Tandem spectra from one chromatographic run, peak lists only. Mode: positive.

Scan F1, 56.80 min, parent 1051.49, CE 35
973.068 : 100; 1000.954 : 40

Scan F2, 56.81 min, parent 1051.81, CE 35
774.516 : 33; 859.766 : 23; 865.645 : 8; 922.712 : 27; 930.696 : 53; 1003.348 : 100; 1003.956 : 8; 1017.431 : 23; 1032.402 : 34; 1033.823 : 16; 1036.377 : 77

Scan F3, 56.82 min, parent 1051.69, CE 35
368.182 : 26; 811.241 : 100; 840.842 : 33; 921.649 : 35; 930.882 : 30; 932.337 : 36; 986.804 : 31; 1021.876 : 60; 1024.174 : 79

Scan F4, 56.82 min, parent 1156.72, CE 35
478.276 : 28; 498.365 : 34; 583.350 : 9; 712.561 : 8; 847.424 : 10; 909.354 : 37; 934.281 : 22; 966.994 : 10; 1007.711 : 10; 1012.693 : 24; 1016.869 : 17; 1019.474 : 46; 1040.517 : 7; 1049.500 : 20; 1058.062 : 17; 1075.906 : 26; 1077.714 : 15; 1134.287 : 6; 1135.660 : 7; 1138.788 : 16; 1139.879 : 100; 1141.574 : 13

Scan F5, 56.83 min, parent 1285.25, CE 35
402.680 : 5; 625.468 : 8; 670.620 : 14; 796.553 : 9; 839.547 : 15; 875.380 : 6; 898.930 : 9; 900.087 : 16; 915.684 : 29; 980.436 : 6; 986.553 : 28; 998.108 : 10; 1023.906 : 14; 1067.779 : 37; 1151.906 : 63; 1153.928 : 46; 1192.101 : 9; 1196.075 : 100; 1196.854 : 93; 1200.577 : 56; 1201.878 : 47; 1203.135 : 11; 1206.692 : 33; 1208.389 : 24; 1257.669 : 14; 1269.905 : 74; 1271.678 : 8; 1273.603 : 7

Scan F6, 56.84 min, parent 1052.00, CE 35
478.927 : 7; 562.343 : 7; 679.591 : 12; 806.240 : 8; 861.768 : 50; 929.235 : 57; 994.115 : 14; 1023.146 : 100; 1023.817 : 15; 1033.058 : 33

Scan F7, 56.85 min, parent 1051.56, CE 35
840.475 : 69; 867.065 : 46; 921.479 : 100

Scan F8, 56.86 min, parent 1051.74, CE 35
455.176 : 21; 948.074 : 18; 1026.326 : 100

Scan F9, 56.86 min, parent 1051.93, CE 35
740.793 : 14; 876.590 : 87; 887.181 : 40; 898.694 : 24; 955.279 : 58; 974.065 : 58; 996.935 : 14; 1020.365 : 100

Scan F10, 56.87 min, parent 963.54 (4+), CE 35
894.780 : 10; 900.736 : 22; 905.796 : 24; 930.053 : 12; 934.074 : 72; 984.927 : 10; 1036.998 : 34; 1067.103 : 12; 1137.296 : 29; 1207.285 : 90; 1349.763 : 23; 1378.514 : 17; 1851.542 : 19; 1896.772 : 10; 1900.921 : 25; 1902.994 : 35; 1908.507 : 11; 1934.338 : 9; 1937.102 : 100; 1938.398 : 17; 1948.402 : 57; 1959.655 : 12; 1962.054 : 17; 1976.026 : 61; 1986.726 : 12; 1988.346 : 49; 1990.570 : 13; 1994.625 : 67

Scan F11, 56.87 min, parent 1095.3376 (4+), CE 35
1854.612 : 29; 1868.298 : 14; 1870.579 : 20; 1885.020 : 19; 1904.042 : 11; 1925.590 : 25; 1933.072 : 14; 1940.853 : 17; 1946.463 : 35; 1952.573 : 15; 1959.531 : 17; 1962.267 : 24; 1964.884 : 10; 1966.849 : 21; 1968.252 : 15; 1970.421 : 17; 1972.959 : 19; 1976.153 : 27; 1977.530 : 11; 1979.574 : 37; 1981.575 : 10; 1984.454 : 23; 1985.472 : 26; 1990.512 : 22; 1992.935 : 37; 1994.344 : 100; 1996.788 : 31; 1997.748 : 13

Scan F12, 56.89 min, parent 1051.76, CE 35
492.373 : 14; 497.209 : 38; 808.300 : 15; 840.514 : 54; 977.820 : 26; 1006.066 : 17; 1015.001 : 100; 1022.185 : 40; 1031.880 : 62; 1033.590 : 42

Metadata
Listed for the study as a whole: food metagenome, blank sample
Mass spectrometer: LTQ-FT (Thermo Fisher Scientific)
This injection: food: Yogurt; organism: food metagenome
Study: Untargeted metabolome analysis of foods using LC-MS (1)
